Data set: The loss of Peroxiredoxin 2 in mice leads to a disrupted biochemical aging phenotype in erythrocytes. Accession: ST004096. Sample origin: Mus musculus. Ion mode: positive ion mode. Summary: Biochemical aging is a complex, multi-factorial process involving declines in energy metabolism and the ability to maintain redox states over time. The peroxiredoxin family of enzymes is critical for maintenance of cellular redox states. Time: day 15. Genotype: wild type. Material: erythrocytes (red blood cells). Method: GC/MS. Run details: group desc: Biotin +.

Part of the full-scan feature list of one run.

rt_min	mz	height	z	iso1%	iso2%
8.16	58.1	1.2e5	-	-	-
8.16	131.0	8.9e4	-	-	-
8.16	112.1	8.4e4	-	-	-
8.16	55.0	8.0e4	-	-	-
8.16	121.6	7.4e4	1	16	-
8.16	71.2	6.7e4	-	-	-
8.16	121.9	6.9e4	-	-	-
8.17	145.1	7.3e4	-	-	-
8.17	140.1	8.6e4	-	-	-
8.18	96.0	8.9e4	-	-	-
8.19	209.1	7.7e4	-	-	-
8.22	314.0	2.4e5	-	-	-
8.22	209.2	8.6e4	-	-	-
8.22	171.4	8.5e4	-	-	-
8.22	84.2	7.1e4	-	-	-
8.22	315.3	6.7e4	-	-	-
8.23	314.3	1.7e5	-	-	-
8.23	171.0	9.1e4	-	-	-
8.23	100.1	6.7e4	-	-	-
8.24	448.1	7.6e4	-	-	-
8.24	447.2	1.2e5	-	-	-
8.24	209.1	8.1e4	-	-	-
8.25	96.2	7.0e4	-	-	-
8.25	59.2	7.4e4	-	-	-
8.26	146.7	1.9e5	-	-	-
8.27	69.1	6.6e4	-	-	-
8.28	149.1	8.1e4	-	-	-
8.29	133.2	9.8e4	-	-	-
8.29	281.2	9.4e4	-	-	-
8.29	221.2	8.8e4	-	-	-
8.29	96.2	6.8e4	-	-	-
8.30	208.2	1.3e5	-	-	-
8.31	263.3	1.4e5	-	-	-
8.33	72.3	1.1e5	-	-	-
8.33	614.4	7.7e4	-	-	-
8.33	74.0	7.3e4	-	-	-
8.33	267.2	6.5e4	1	23	-
8.34	191.1	9.0e4	-	-	-
8.35	133.2	7.4e4	-	-	-
8.36	209.2	9.4e4	-	-	-
8.38	76.4	9.5e4	-	-	-
8.38	193.2	6.7e4	-	-	-
8.38	66.1	7.3e4	-	-	-
8.38	314.3	6.7e4	-	-	-
8.39	77.1	1.1e5	-	-	-
8.39	100.1	8.7e4	-	-	-
8.39	115.1	2.3e5	1	12	25
8.39	143.2	8.8e4	-	-	-
8.40	86.2	7.9e4	-	-	-
8.42	72.5	1.9e5	-	-	-
8.42	281.1	8.2e4	-	-	-
8.46	221.2	7.5e4	-	-	-
8.46	192.2	7.0e4	-	-	-
8.48	260.3	1.7e5	-	-	-
8.48	261.2	8.0e4	-	-	-
8.48	132.9	6.7e4	-	-	-
8.49	205.4	7.6e4	-	-	-
8.49	74.2	7.2e4	-	-	-
8.49	209.1	1.0e5	-	-	-
8.50	146.6	1.3e5	-	-	-
8.51	72.5	2.2e5	-	-	-
8.51	129.2	7.6e4	-	-	-
8.51	77.3	6.7e4	-	-	-
8.52	208.2	1.3e5	-	-	-
8.52	214.2	1.0e5	-	-	-
8.52	131.1	6.5e4	-	-	-
8.52	148.1	1.0e5	-	-	-
8.53	299.1	7.5e4	-	-	-
8.55	133.1	6.5e4	-	-	-
8.56	209.0	6.9e4	-	-	-
8.56	204.1	6.6e4	-	-	-
8.56	78.1	6.5e4	-	-	-
8.56	69.1	7.9e4	-	-	-
8.56	59.0	7.6e4	1	9	17
8.57	281.3	8.7e4	-	-	-
8.57	206.3	7.5e4	-	-	-
8.58	96.0	8.4e4	-	-	-
8.58	193.1	6.6e4	-	-	-
8.59	191.1	8.1e4	-	-	-
8.59	207.9	8.6e4	-	-	-
8.60	205.4	6.9e4	-	-	-
8.63	206.6	2.2e5	-	-	-
8.65	209.2	7.7e4	-	-	-
8.67	369.2	1.8e5	1	24	20
8.67	299.1	1.6e5	1	17	19
8.67	217.1	1.2e5	-	-	-
8.68	211.1	2.4e5	-	-	-
8.68	146.5	1.0e5	-	-	-
8.68	133.2	9.0e4	-	-	-
8.68	210.2	8.2e4	-	-	-
8.68	76.2	7.2e4	-	-	-
8.68	131.0	6.4e4	-	-	-
8.69	132.9	9.7e4	-	-	-
8.69	145.9	7.8e4	-	-	-
8.70	212.2	2.1e5	-	-	-
8.70	184.1	1.1e5	-	-	-
8.70	198.3	8.6e4	-	-	-
8.70	124.1	7.7e4	-	-	-
8.70	213.2	6.6e4	-	-	-
8.70	69.1	1.2e5	-	-	-
8.71	206.5	1.5e5	-	-	-
8.73	191.2	1.1e5	-	-	-
8.73	190.6	7.1e4	-	-	-
8.74	133.1	8.7e4	-	-	-
8.76	146.1	6.3e4	-	-	-
8.76	355.1	1.0e5	-	-	-
8.76	267.1	1.3e5	1	27	-
8.76	221.2	1.1e5	-	-	-
8.76	84.0	7.0e4	-	-	-
8.76	220.7	6.7e4	-	-	-
8.77	281.1	2.3e5	-	-	-
8.77	77.1	9.6e4	-	-	-
8.77	282.1	8.0e4	-	-	-
8.77	96.1	8.2e4	-	-	-
8.78	72.2	1.6e5	-	-	-
8.80	86.0	7.3e4	-	-	-
8.80	142.2	2.8e5	-	-	-
8.80	70.1	1.9e5	-	-	-
8.80	143.1	9.8e4	-	-	-
8.80	115.2	6.4e4	-	-	-
8.81	205.4	8.1e4	-	-	-
8.81	76.2	7.0e4	-	-	-
8.83	245.2	1.4e5	-	-	-
8.83	84.1	1.0e5	-	-	-
8.83	209.1	9.0e4	-	-	-
8.83	131.3	8.3e4	-	-	-
8.83	74.1	3.2e5	-	-	-
8.83	156.2	2.0e5	-	-	-
8.83	230.2	1.9e5	-	-	-
8.83	148.1	1.6e5	-	-	-
8.83	129.0	1.6e5	-	-	-
8.83	100.1	1.2e5	-	-	-
8.83	348.2	8.8e4	1	23	-
8.83	149.1	8.8e4	-	-	-
8.83	249.2	7.1e4	-	-	-
8.83	54.5	7.0e4	-	-	-
8.83	72.2	1.6e5	-	-	-
8.83	127.4	1.5e5	-	-	-
8.83	133.0	1.3e5	-	-	-
8.83	218.1	1.3e5	1	21	18
8.83	208.2	1.1e5	-	-	-
8.83	145.6	1.0e5	-	-	-
8.83	56.2	9.3e4	-	-	-
8.83	242.7	6.5e4	-	-	-
8.84	355.1	1.5e5	-	-	-
8.84	221.2	1.3e5	-	-	-
8.84	356.1	8.5e4	-	-	-
8.84	282.1	6.8e4	-	-	-
8.84	267.0	1.1e5	-	-	-
8.84	285.0	9.8e4	-	-	-
8.85	206.4	1.2e5	-	-	-
8.85	86.2	8.6e4	-	-	-
8.86	69.0	9.4e4	-	-	-
8.86	146.4	1.1e5	-	-	-
8.88	187.9	8.6e4	-	-	-
8.88	208.1	1.6e5	-	-	-
8.89	280.8	8.5e4	-	-	-
8.90	86.2	7.3e4	-	-	-
8.91	221.0	1.7e5	1	15	-
8.91	355.2	1.4e5	-	-	-
8.92	354.9	2.1e5	-	-	-
8.92	281.2	1.8e5	1	28	20
8.92	221.4	1.2e5	1	24	-
8.92	356.1	1.0e5	1	26	-
8.92	401.1	8.8e4	-	-	-
8.92	149.2	8.0e4	-	-	-
8.93	191.1	8.4e4	-	-	-
8.95	77.0	1.1e5	-	-	-
8.97	72.2	6.7e4	-	-	-
9.00	191.1	8.9e4	-	-	-
9.00	211.1	6.5e4	-	-	-
9.01	206.3	7.4e4	-	-	-
9.02	209.2	7.8e4	-	-	-
9.04	72.5	1.0e5	-	-	-
9.04	221.3	6.5e4	-	-	-
9.04	148.1	6.4e4	-	-	-
9.05	77.0	1.0e5	-	-	-
9.08	257.3	6.6e4	-	-	-
9.08	72.2	1.2e5	-	-	-
9.08	117.2	7.4e4	-	-	-
9.08	206.2	6.6e4	-	-	-
9.09	131.1	6.4e4	-	-	-
9.09	449.7	9.4e4	-	-	-
9.09	74.1	8.7e4	-	-	-
9.09	283.2	6.9e4	-	-	-
9.10	299.1	1.3e5	1	32	21
9.10	209.1	7.3e4	-	-	-
9.10	133.1	7.0e4	-	-	-
9.12	206.2	8.4e4	-	-	-
9.13	281.2	9.7e4	-	-	-
9.14	146.7	1.6e5	-	-	-
9.15	86.2	1.5e5	-	-	-
9.16	116.1	6.8e4	-	-	-
9.18	76.1	6.8e4	-	-	-
9.18	280.8	1.3e5	-	-	-
9.18	209.1	9.7e4	-	-	-
9.19	74.8	1.6e5	-	-	-
9.20	146.5	1.0e5	-	-	-
9.21	147.0	3.0e5	-	-	-
9.22	341.3	2.3e5	1	36	16
9.22	77.1	9.1e4	-	-	-
9.24	191.1	6.7e4	-	-	-
9.24	281.2	9.0e4	-	-	-
9.29	281.0	1.0e5	-	-	-
9.30	106.1	8.4e4	-	-	-
9.30	69.5	7.2e4	-	-	-
9.30	76.1	6.6e4	-	-	-
9.30	86.2	6.3e4	-	-	-
9.30	105.2	2.8e5	-	-	-
9.30	57.1	2.1e5	-	-	-
9.30	78.1	1.7e5	-	-	-
9.30	55.1	1.7e5	-	-	-
9.30	77.1	1.7e5	-	-	-
9.30	79.1	1.5e5	-	-	-
9.30	89.9	1.4e5	-	-	-
9.30	89.2	9.7e4	-	-	-
9.30	103.1	8.6e4	-	-	-
9.30	117.0	7.5e4	-	-	-
9.30	133.2	2.5e5	-	-	-
9.30	65.0	2.1e5	-	-	-
9.30	71.1	1.9e5	-	-	-
9.30	217.2	1.8e5	-	-	-
9.30	56.1	1.7e5	-	-	-
9.30	104.1	1.6e5	-	-	-
9.30	119.0	1.1e5	-	-	-
9.30	134.1	8.0e4	-	-	-
9.30	74.4	6.5e4	-	-	-
9.31	206.3	9.4e4	-	-	-
9.32	281.1	1.0e5	1	28	-
9.34	191.0	7.3e4	-	-	-
9.35	189.2	1.8e5	-	-	-
9.35	91.1	1.7e5	-	-	-
9.35	275.6	1.7e5	-	-	-
9.35	146.2	1.4e5	-	-	-
9.35	290.7	1.3e5	-	-	-
9.35	131.1	1.1e5	-	-	-
9.35	69.0	9.0e4	-	-	-
9.35	177.1	7.9e4	-	-	-
9.35	163.2	7.8e4	-	-	-
9.35	190.4	6.6e4	-	-	-
9.36	276.3	2.6e5	-	-	-
9.36	165.1	2.2e5	1	18	-
9.36	55.1	1.9e5	-	-	-
9.36	203.2	1.8e5	-	-	-
9.36	119.2	1.7e5	-	-	-
9.36	205.2	1.7e5	-	-	-
9.36	77.1	1.7e5	-	-	-
9.36	128.1	1.3e5	-	-	-
9.36	129.0	1.3e5	-	-	-
9.36	161.2	1.2e5	-	-	-
9.36	220.3	1.1e5	-	-	-
9.36	105.1	1.1e5	-	-	-
9.36	115.0	1.1e5	-	-	-
9.36	179.2	1.0e5	-	-	-
9.36	274.7	9.9e4	-	-	-
9.36	141.0	9.6e4	-	-	-
9.36	148.0	9.0e4	-	-	-
9.36	204.2	8.5e4	-	-	-
9.36	71.2	8.4e4	-	-	-
9.36	130.3	7.3e4	-	-	-
9.36	219.5	7.2e4	-	-	-
9.36	56.3	6.3e4	-	-	-
9.36	118.9	7.6e4	-	-	-
9.36	95.1	6.4e4	-	-	-
9.42	148.2	7.2e4	-	-	-
9.42	84.1	8.2e4	-	-	-
9.43	86.2	1.6e5	-	-	-
9.43	281.2	9.6e4	-	-	-
9.45	96.2	7.0e4	-	-	-
9.45	146.6	1.1e5	-	-	-
9.47	259.4	7.1e4	-	-	-
9.47	95.4	7.0e4	-	-	-
9.47	128.3	6.3e4	-	-	-
9.47	206.4	1.3e5	-	-	-
9.47	127.9	1.2e5	-	-	-
9.47	217.3	1.2e5	-	-	-
9.47	72.1	1.2e5	-	-	-
9.47	218.2	8.8e4	-	-	-
9.47	74.2	7.5e4	-	-	-
9.47	55.1	7.5e4	-	-	-
9.48	191.1	7.6e4	-	-	-
9.49	281.8	6.7e4	-	-	-
9.51	86.2	8.8e4	-	-	-
9.52	205.2	7.6e4	-	-	-
9.57	72.0	2.9e5	-	-	-
9.57	218.2	2.1e5	-	-	-
9.57	139.2	2.0e5	-	-	-
9.57	127.3	1.7e5	-	-	-
9.57	200.3	1.6e5	-	-	-
9.57	329.2	1.4e5	-	-	-
9.57	345.2	1.3e5	-	-	-
9.57	281.0	1.3e5	-	-	-
9.57	146.1	1.2e5	-	-	-
9.57	112.2	1.1e5	-	-	-
9.57	344.1	9.2e4	-	-	-
9.57	172.2	7.6e4	-	-	-
9.57	221.2	7.1e4	-	-	-
9.57	304.4	6.3e4	-	-	-
9.57	133.0	2.2e5	-	-	-
9.57	225.7	2.1e5	-	-	-
9.57	188.0	2.0e5	-	-	-
9.57	205.1	1.9e5	-	-	-
9.57	131.1	1.8e5	-	-	-
9.57	217.2	1.5e5	-	-	-
9.57	344.5	1.5e5	-	-	-
9.57	301.2	1.4e5	-	-	-
9.57	130.2	1.4e5	-	-	-
9.57	100.1	1.3e5	-	-	-
9.57	190.2	1.1e5	-	-	-
9.57	113.1	1.0e5	-	-	-
9.57	346.4	1.0e5	1	19	-
9.57	115.2	9.7e4	-	-	-
9.57	132.0	9.5e4	-	-	-
9.57	230.0	9.1e4	-	-	-
9.57	201.2	9.0e4	-	-	-
9.57	189.1	8.4e4	-	-	-
9.57	114.2	7.7e4	-	-	-
9.57	191.1	7.5e4	-	-	-
9.57	55.9	7.0e4	-	-	-
9.57	202.1	2.0e5	-	-	-
9.57	59.1	1.7e5	-	-	-
9.57	129.1	9.1e4	-	-	-
9.57	145.0	6.8e4	-	-	-
9.57	117.1	6.3e4	-	-	-
9.58	205.9	6.5e4	-	-	-
9.58	86.2	6.6e4	-	-	-
9.60	69.1	8.3e4	-	-	-
9.61	209.2	8.9e4	-	-	-
9.62	299.2	7.0e4	-	-	-
9.63	147.6	8.6e4	-	-	-
9.63	76.8	7.7e4	-	-	-
9.64	190.9	6.8e4	-	-	-
9.64	74.9	1.3e5	-	-	-
9.64	209.2	9.2e4	-	-	-
9.65	206.6	2.0e5	-	-	-
9.65	96.2	6.4e4	-	-	-
9.68	96.5	6.4e4	-	-	-
9.72	269.1	2.1e5	-	-	-
9.72	89.2	1.4e5	-	-	-
9.72	96.2	9.9e4	-	-	-
9.72	109.2	7.2e4	-	-	-
9.72	199.2	7.2e4	-	-	-
9.72	243.3	3.3e5	1	23	8
9.72	81.1	3.3e5	-	-	-
9.72	83.1	3.2e5	-	-	-
9.72	56.1	3.2e5	-	-	-
9.72	185.2	3.2e5	-	-	-
9.72	97.1	3.1e5	-	-	-
9.72	95.0	2.8e5	-	-	-
9.72	143.1	2.6e5	-	-	-
9.72	59.1	2.6e5	-	-	-
9.72	98.1	2.4e5	-	-	-
9.72	268.4	2.3e5	-	-	-
9.72	187.3	2.0e5	1	21	-
9.72	70.1	2.0e5	-	-	-
9.72	53.2	1.9e5	-	-	-
9.72	159.3	1.9e5	1	12	-
9.72	58.2	1.9e5	-	-	-
9.72	144.1	1.8e5	-	-	-
9.72	54.2	1.8e5	-	-	-
9.72	85.1	1.7e5	-	-	-
9.72	105.1	1.6e5	-	-	-
9.72	286.5	1.6e5	-	-	-
9.72	171.1	1.5e5	-	-	-
9.72	114.4	1.3e5	-	-	-
9.72	267.4	1.2e5	-	-	-
9.72	157.2	1.2e5	-	-	-
9.72	112.1	1.1e5	-	-	-
9.72	79.1	1.0e5	-	-	-
9.72	113.3	1.0e5	-	-	-
9.72	60.1	9.8e4	-	-	-
9.72	142.1	9.6e4	-	-	-
9.72	257.2	9.4e4	-	-	-
9.72	82.2	9.2e4	-	-	-
9.72	126.2	9.2e4	-	-	-
9.72	126.9	8.2e4	-	-	-
9.72	88.1	8.1e4	-	-	-
9.72	229.4	7.8e4	1	22	-
9.72	285.2	7.7e4	-	-	-
9.72	265.2	7.0e4	-	-	-
9.72	94.1	6.8e4	-	-	-
9.73	115.2	2.7e5	-	-	-
9.73	144.4	2.6e5	-	-	-
9.73	68.3	2.2e5	-	-	-
9.73	158.7	1.8e5	-	-	-
9.73	99.1	1.7e5	-	-	-
9.73	84.2	1.4e5	-	-	-
9.73	266.7	1.4e5	-	-	-
9.73	111.1	1.2e5	-	-	-
9.73	114.1	1.1e5	-	-	-
9.73	251.2	9.9e4	-	-	-
9.73	226.8	9.5e4	-	-	-
9.73	86.1	8.1e4	-	-	-
9.73	257.5	7.2e4	1	21	-
9.73	91.1	6.9e4	-	-	-
9.73	137.9	6.6e4	-	-	-
9.74	298.3	1.3e5	-	-	-
9.74	358.1	1.2e5	-	-	-
9.74	356.6	9.7e4	-	-	-
9.74	285.1	8.6e4	-	-	-
